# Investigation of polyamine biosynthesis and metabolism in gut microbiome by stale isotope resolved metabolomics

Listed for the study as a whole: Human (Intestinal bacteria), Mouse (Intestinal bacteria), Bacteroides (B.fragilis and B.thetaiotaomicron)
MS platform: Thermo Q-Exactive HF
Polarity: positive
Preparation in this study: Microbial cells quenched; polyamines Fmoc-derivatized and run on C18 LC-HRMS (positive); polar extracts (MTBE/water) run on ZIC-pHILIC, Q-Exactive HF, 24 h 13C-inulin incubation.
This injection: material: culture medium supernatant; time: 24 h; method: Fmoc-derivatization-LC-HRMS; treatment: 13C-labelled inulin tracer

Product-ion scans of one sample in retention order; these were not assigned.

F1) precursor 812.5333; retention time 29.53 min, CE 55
60.213 73
96.036 90
106.626 88
121.410 90
131.790 76
178.170 81
186.329 89
220.627 100
233.438 98
264.322 92

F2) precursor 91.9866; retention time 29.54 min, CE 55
52.799 100
56.016 100

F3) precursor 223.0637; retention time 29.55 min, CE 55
51.094 76
54.466 71
57.738 76
121.268 81
128.086 90
166.055 86
216.101 100

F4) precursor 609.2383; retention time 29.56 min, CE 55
53.553 78
59.124 88
67.102 87
68.876 97
74.860 89
94.390 89
178.757 95
260.287 100
300.362 96

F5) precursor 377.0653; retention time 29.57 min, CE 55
61.933 90
65.069 80
77.981 100
133.129 95

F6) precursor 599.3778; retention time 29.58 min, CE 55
71.883 100
157.190 98
209.255 87
309.109 95
344.262 93

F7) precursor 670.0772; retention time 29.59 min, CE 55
55.098 74
59.398 64
66.809 79
68.757 72
140.799 75
364.045 84
512.386 100
592.603 92

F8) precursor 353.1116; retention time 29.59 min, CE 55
52.181 89
53.308 73
56.697 87
86.804 76
92.041 90
112.980 100
161.694 85
241.277 82
250.367 98

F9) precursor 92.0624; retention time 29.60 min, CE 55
51.344 85
58.545 82
58.823 88
61.594 89
66.815 91
70.157 91
76.507 98
87.473 100
89.748 95

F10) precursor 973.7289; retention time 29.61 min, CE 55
99.951 70
141.104 68
220.913 74
558.244 80
700.899 100

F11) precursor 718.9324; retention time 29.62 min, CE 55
91.878 92
266.894 98
362.195 100
549.197 98

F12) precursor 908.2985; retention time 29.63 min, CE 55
130.871 69
214.176 70
488.694 100
574.283 75

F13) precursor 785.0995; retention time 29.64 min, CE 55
56.513 85
62.451 83
81.201 100
90.859 95
334.464 98
352.389 85
452.162 100

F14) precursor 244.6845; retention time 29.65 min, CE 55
61.970 84
73.032 84
112.125 75
157.807 100

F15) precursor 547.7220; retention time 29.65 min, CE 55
53.756 74
67.269 75
73.208 79
106.601 92
110.611 95
110.958 93
126.500 100
202.425 77

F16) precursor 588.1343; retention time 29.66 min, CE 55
68.900 78
160.824 98
232.974 86
242.987 92
271.876 88
330.295 100
340.198 91
571.903 85

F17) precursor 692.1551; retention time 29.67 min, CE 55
53.073 79
104.958 80
124.894 100
298.748 87
361.354 92
370.243 98
473.958 93
520.390 94

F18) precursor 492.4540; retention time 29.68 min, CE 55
130.169 76
237.807 96
336.999 80
373.964 92
413.331 98
413.387 100
414.045 91

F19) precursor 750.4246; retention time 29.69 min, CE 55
188.947 94
247.761 92
257.244 96
279.114 81
349.278 91
378.360 100

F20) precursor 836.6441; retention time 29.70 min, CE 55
61.023 69
102.044 83
203.013 79
296.135 100
468.205 90
533.478 83
657.251 86

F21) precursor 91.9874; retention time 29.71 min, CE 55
56.122 100
64.259 76
68.780 83

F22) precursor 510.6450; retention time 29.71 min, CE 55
58.892 73
70.799 91
101.656 72
119.215 85
122.660 100
314.960 85
467.035 88

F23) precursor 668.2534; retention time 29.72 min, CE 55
50.663 68
55.090 75
90.226 80
91.635 78
111.855 76
295.280 100
315.582 85

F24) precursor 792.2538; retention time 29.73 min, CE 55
59.027 86
102.897 85
220.071 85
390.096 100
403.417 88
453.432 100
492.459 93
525.187 96
539.875 98
587.078 92

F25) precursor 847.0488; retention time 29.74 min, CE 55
66.827 94
79.136 83
88.290 77
88.384 83
88.667 90
101.677 96
106.445 83
186.886 88
304.463 91
342.656 100

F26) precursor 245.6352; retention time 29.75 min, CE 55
62.963 97
63.527 90
67.220 82
69.277 86
71.128 84
75.102 84
96.308 97
116.311 95
189.294 100
230.318 93

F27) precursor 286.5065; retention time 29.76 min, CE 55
50.977 85
54.022 73
81.882 70
100.002 98
265.972 100

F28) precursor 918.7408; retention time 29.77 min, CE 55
68.089 96
71.361 98
78.417 83
89.739 77
134.996 87
146.512 83
157.558 84
245.374 85
817.801 100

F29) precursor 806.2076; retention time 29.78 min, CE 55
70.225 85
72.849 73
80.843 90
101.299 81
105.638 84
283.532 84
286.402 84
289.544 83
315.073 100

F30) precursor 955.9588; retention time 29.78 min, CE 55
66.530 85
95.561 97
136.156 88
272.694 87
409.991 100

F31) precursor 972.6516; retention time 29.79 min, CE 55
67.993 72
92.036 78
124.997 100
130.916 81
195.099 87
203.897 82
236.076 85
330.887 92
385.179 95
496.257 95

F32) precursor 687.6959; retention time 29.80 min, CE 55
67.779 83
80.440 73
81.143 91
91.550 91
96.623 72
128.789 80
135.743 82
252.550 100
589.268 84
642.700 96

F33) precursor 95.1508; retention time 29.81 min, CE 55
51.966 86
67.911 100

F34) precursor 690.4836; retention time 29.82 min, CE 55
61.914 82
72.889 87
78.105 83
117.999 83
121.836 100

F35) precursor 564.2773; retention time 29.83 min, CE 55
69.018 73
75.007 73
105.100 92
178.060 92
466.150 100

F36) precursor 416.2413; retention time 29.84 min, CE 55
51.047 75
65.028 89
88.771 100
118.608 94
130.202 79
166.542 97
290.444 97

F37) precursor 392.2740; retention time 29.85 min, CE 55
87.926 94
242.752 100
338.228 97
367.295 91
390.339 85

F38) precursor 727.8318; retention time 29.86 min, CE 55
58.967 93
62.056 81
338.362 100
424.127 100

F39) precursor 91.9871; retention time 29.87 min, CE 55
62.619 100
77.525 91
79.636 99

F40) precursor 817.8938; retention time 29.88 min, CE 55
59.362 78
66.079 71
66.556 72
70.642 73
135.599 94
146.607 100
190.598 87
242.194 87
282.506 97

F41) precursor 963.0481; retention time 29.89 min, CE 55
75.357 76
94.160 74
99.196 72
101.831 100
347.459 86
367.375 80
565.052 91
700.860 98

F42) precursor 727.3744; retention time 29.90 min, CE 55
98.957 82
125.839 82
216.058 85
405.855 82
429.192 100

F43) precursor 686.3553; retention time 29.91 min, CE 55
53.044 68
62.631 80
82.904 100
88.396 86
89.481 77
114.292 78
144.786 87
180.198 93
217.402 78
235.586 75

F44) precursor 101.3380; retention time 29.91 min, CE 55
56.715 98
63.776 95
82.629 100

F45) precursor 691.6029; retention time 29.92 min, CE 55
160.989 70
297.217 73
354.247 67
400.053 100

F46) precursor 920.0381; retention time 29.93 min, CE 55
115.968 80
153.059 90
217.265 85
224.909 91
328.352 100
446.317 92
454.487 95

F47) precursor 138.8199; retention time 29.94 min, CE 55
55.693 90
56.726 76
63.173 96
67.275 82
67.417 90
74.030 84
79.182 78
124.868 100

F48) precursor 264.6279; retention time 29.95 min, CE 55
53.682 66
61.973 90
76.474 81
81.746 87
89.822 85
95.573 97
120.919 88
137.736 87
184.666 83
219.774 100

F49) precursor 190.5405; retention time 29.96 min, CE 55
75.084 90
82.043 73
123.092 91
131.032 100
180.217 84

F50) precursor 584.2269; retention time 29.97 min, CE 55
55.458 76
59.882 81
64.361 84
112.894 92
159.511 100
186.331 89
200.300 87
464.585 91

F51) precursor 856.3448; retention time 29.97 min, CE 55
59.891 74
68.948 67
166.893 83
304.307 88
449.028 100
525.399 94
725.624 90

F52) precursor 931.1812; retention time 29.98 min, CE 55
107.049 76
204.981 72
250.156 76
369.037 80
590.469 100

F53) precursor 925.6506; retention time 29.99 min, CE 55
67.923 89
74.077 92
129.858 99
133.893 89
444.433 100

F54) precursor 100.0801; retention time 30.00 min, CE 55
51.829 81
68.291 84
69.192 86
72.345 100
84.797 89

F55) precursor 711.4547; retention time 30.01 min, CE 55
74.100 97
95.918 100
144.047 96
163.091 98
271.084 98

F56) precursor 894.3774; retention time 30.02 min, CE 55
127.917 84
136.093 100
188.969 77
212.900 77
241.259 76
284.211 90
314.905 94

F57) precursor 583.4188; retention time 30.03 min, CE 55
51.684 80
51.886 85
54.788 85
81.483 87
83.550 81
89.383 88
97.141 84
103.457 94
283.039 100
373.113 95

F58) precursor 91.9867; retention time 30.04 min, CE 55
58.316 89
67.862 85
86.169 100
88.474 89

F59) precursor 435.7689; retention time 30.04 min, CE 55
75.081 78
190.092 96
226.240 83
312.791 87
353.384 100

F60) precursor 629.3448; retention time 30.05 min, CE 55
62.133 84
66.215 100
152.731 88
194.902 85
237.678 86

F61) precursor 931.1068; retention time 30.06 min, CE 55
84.110 95
99.943 84
145.165 88
273.046 100
462.456 95

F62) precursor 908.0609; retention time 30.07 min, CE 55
64.999 72
75.986 86
90.867 90
121.883 82
150.189 97
460.816 98
687.314 100

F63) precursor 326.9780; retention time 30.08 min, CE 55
51.947 70
61.061 69
168.978 92
313.060 100

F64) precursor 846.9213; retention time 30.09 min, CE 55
88.870 73
108.961 74
248.074 89
313.814 100

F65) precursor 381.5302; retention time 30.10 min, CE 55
158.958 80
347.317 100
350.995 89
359.176 96

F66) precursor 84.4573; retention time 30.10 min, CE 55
50.775 61
60.226 100
70.757 60
77.218 79
78.739 81
78.822 71

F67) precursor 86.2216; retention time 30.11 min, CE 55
51.290 77
55.811 85
69.315 100
77.974 86
78.475 84

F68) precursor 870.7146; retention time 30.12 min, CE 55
254.915 70
568.864 83
625.358 95
656.823 85
857.769 100

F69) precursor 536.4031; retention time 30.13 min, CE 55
60.077 73
82.115 77
120.080 95
122.949 91
273.698 98
323.988 89
343.834 100
486.027 98

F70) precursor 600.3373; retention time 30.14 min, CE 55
70.082 100
73.887 93
102.963 88
527.224 98
583.182 92

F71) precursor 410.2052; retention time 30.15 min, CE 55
57.653 76
63.999 83
66.024 74
88.632 78
273.662 100
273.903 93
303.392 92

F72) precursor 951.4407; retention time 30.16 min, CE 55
70.082 71
163.116 100
213.056 97
387.130 100
539.678 99

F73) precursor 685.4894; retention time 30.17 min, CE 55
65.023 59
75.953 64
123.854 66
234.085 82
259.842 85
408.051 73
593.811 100

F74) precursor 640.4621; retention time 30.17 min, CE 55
61.418 83
62.257 78
64.779 100
82.207 79
87.042 92
88.264 76
198.492 79
294.634 87
296.765 96
460.311 98

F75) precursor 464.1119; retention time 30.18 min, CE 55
51.098 57
58.873 62
109.786 68
161.474 72
193.339 83
266.597 78
400.627 100
402.037 69

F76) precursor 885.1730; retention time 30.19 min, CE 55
62.049 72
77.880 86
80.040 78
107.904 78
234.250 87
866.576 100

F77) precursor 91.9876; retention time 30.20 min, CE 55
75.144 100
84.115 88

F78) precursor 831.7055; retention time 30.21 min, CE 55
61.325 69
81.410 70
199.391 78
232.445 100
416.008 78
657.112 96
767.014 74

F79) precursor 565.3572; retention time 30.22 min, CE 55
58.903 66
76.727 82
78.312 70
110.452 79
136.530 95
272.476 84
495.696 100

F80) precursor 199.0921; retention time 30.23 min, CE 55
50.783 83
52.005 82
58.820 83
62.595 100
129.167 99
150.058 89

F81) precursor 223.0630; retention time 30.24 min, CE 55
52.442 74
56.866 68
59.827 74
78.000 74
102.453 77
115.766 76
147.599 94
165.323 82
188.317 100
193.090 93

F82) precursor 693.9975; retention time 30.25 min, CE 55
57.865 77
71.318 83
101.448 87
114.266 92
134.545 86
179.246 80
189.417 75
328.627 92
374.777 100
386.994 90

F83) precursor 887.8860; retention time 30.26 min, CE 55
101.190 75
140.452 72
163.573 78
305.888 100
632.844 80
737.489 85

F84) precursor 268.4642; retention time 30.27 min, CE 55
54.552 91
94.761 95
95.553 100

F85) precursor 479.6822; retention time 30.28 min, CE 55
99.949 86
102.861 76
265.924 88
322.314 100
374.407 87

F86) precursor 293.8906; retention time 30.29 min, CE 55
76.884 64
128.881 77
133.106 100
137.029 95
213.987 94

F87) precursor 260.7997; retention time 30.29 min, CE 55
74.959 96
91.060 90
105.923 97
219.277 100

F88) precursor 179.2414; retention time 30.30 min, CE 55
51.911 86
54.712 88
70.632 78
77.602 89
79.136 99
79.389 85
86.037 88
87.539 84
173.430 100

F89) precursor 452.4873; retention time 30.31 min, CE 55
53.393 76
56.575 68
57.251 68
58.319 66
71.114 79
77.518 70
137.642 98
139.997 81
208.046 81
403.374 100

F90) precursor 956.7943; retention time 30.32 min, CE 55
75.366 99
104.504 83
245.793 94
822.584 100

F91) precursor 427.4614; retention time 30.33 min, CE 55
51.953 84
58.434 77
67.483 84
71.190 100
78.788 81
83.439 97
94.820 82
115.514 91
122.482 97
129.588 94

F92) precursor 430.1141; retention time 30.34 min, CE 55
54.951 76
57.997 79
264.249 95
289.176 92
304.886 92
324.752 100
406.137 84

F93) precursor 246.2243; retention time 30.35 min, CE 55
55.772 70
63.731 86
63.875 77
93.767 100
104.591 84
163.861 82
175.542 94

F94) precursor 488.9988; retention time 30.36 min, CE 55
56.247 83
67.567 100
69.784 91
75.388 82
75.668 82
90.597 92
108.060 91
117.956 88
239.689 100
320.172 96

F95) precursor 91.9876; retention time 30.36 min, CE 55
50.691 85
54.580 79
59.404 84
63.384 100

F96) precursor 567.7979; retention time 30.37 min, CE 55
115.103 100
133.093 81
242.989 89
279.026 90
434.528 86

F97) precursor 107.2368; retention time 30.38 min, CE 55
51.911 100
54.797 99

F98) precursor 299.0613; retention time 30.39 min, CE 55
126.963 88
259.243 100
263.013 81
274.835 95

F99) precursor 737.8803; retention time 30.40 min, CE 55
58.075 60
113.016 67
582.998 100
674.405 85

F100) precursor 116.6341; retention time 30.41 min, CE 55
66.525 69
71.592 76
83.165 83
83.714 79
89.413 100

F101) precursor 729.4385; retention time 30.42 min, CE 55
201.988 90
293.691 94
380.692 87
416.908 100
440.664 100
609.789 98
721.599 100

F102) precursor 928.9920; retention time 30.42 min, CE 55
69.019 71
121.074 79
155.111 78
202.149 82
217.873 76
257.119 93
455.026 100
715.406 92

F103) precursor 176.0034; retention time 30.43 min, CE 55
51.246 76
56.217 92
57.372 88
68.015 90
97.114 100
109.383 93

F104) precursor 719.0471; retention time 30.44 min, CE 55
58.131 78
69.421 84
71.241 97
73.370 76
78.497 77
78.737 78
80.583 96
86.633 85
396.271 100

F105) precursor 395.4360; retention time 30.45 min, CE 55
52.871 77
63.953 94
78.838 84
106.100 90
142.693 81
245.882 100

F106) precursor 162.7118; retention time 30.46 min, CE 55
51.109 80
62.152 93
72.324 92
77.590 100
109.474 95
113.418 87
118.700 94

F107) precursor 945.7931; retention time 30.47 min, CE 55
70.687 85
110.113 91
115.069 84
121.601 91
945.802 100

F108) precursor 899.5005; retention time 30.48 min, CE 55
63.725 82
65.361 88
79.346 83
103.451 87
105.607 90
110.246 85
151.364 88
235.816 89
568.200 100

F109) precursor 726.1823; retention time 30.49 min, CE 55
52.401 84
56.178 92
74.491 92
78.136 90
80.249 88
81.817 86
83.711 81
174.653 93
264.138 100
602.403 94

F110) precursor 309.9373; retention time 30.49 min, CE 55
54.460 70
57.843 78
82.654 75
170.437 91
213.211 100
290.034 98
298.930 100

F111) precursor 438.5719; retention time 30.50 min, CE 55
59.795 78
67.447 89
67.450 72
89.614 80
130.164 87
132.524 85
277.695 85
307.504 89
336.466 100
393.557 83

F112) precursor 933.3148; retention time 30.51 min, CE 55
242.832 88
371.267 79
374.736 88
394.252 70
405.438 70
683.027 86
922.776 100

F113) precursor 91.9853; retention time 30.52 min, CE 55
62.123 89
87.023 100

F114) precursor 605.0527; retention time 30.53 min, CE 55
59.831 72
62.954 73
83.515 86
85.090 80
93.385 82
108.293 83
146.584 72
219.933 78
268.565 100
315.501 86

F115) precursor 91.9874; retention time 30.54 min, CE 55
53.193 74
54.983 77
55.170 76
63.703 88
72.679 100
86.388 94

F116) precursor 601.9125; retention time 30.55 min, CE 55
139.075 90
193.086 100
250.157 92
305.735 95
354.818 94
492.211 94

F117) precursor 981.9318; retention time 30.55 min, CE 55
81.449 83
108.532 96
140.778 100
151.041 80
267.985 97
305.584 83
394.855 89

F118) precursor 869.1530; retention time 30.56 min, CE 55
64.800 81
77.948 71
149.432 81
177.082 88
210.351 86
483.658 100
